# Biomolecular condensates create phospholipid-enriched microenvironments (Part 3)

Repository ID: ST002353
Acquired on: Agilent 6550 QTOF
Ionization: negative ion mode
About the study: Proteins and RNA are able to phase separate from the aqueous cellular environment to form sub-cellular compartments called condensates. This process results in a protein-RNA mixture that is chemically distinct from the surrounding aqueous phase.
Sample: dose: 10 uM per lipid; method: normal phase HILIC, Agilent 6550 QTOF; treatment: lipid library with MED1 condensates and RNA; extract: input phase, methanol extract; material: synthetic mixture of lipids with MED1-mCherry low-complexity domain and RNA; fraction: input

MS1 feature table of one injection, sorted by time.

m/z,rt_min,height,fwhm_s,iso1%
823.994,0.16,3.6e3,10,-
98.955,0.27,2.8e3,8,-
994.936,0.39,3.2e3,15,-
1021.958,0.44,4.2e3,16,-
823.994,0.47,3.2e3,13,-
641.087,0.60,4.5e4,16,-
416.038,0.60,4.4e4,4,-
294.060,0.60,4.4e4,5,-
284.000,0.60,4.3e4,7,-
223.134,0.60,4.2e4,15,-
389.072,0.60,4.1e4,5,-
99.009,0.60,3.4e4,8,-
170.992,0.60,3.4e4,15,-
171.068,0.60,3.2e4,15,-
446.038,0.60,3.0e4,4,-
431.087,0.62,4.3e4,13,-
157.123,0.62,3.8e4,15,-
100.934,0.62,3.1e4,8,-
950.157,0.62,2.7e4,5,-
448.031,0.65,4.3e4,14,-
277.001,0.65,3.1e4,13,-
226.994,0.65,3.0e4,14,-
135.971,0.65,2.9e4,14,-
674.041,0.65,2.7e4,8,-
215.067,0.67,4.2e4,16,-
352.217,0.67,4.0e4,14,-
220.989,0.67,3.5e4,14,-
192.991,0.67,3.0e4,15,-
142.996,0.67,2.9e4,8,-
195.906,0.67,2.8e4,10,-
277.180,0.69,3.6e4,15,-
143.108,0.69,3.3e4,15,-
159.066,0.69,3.0e4,13,-
919.227,0.69,2.9e4,10,-
171.139,0.70,3.5e4,15,-
352.042,0.70,3.4e4,5,-
244.989,0.70,3.1e4,15,-
309.002,0.70,2.8e4,14,-
259.003,0.70,2.7e4,12,-
199.170,0.72,3.6e4,15,-
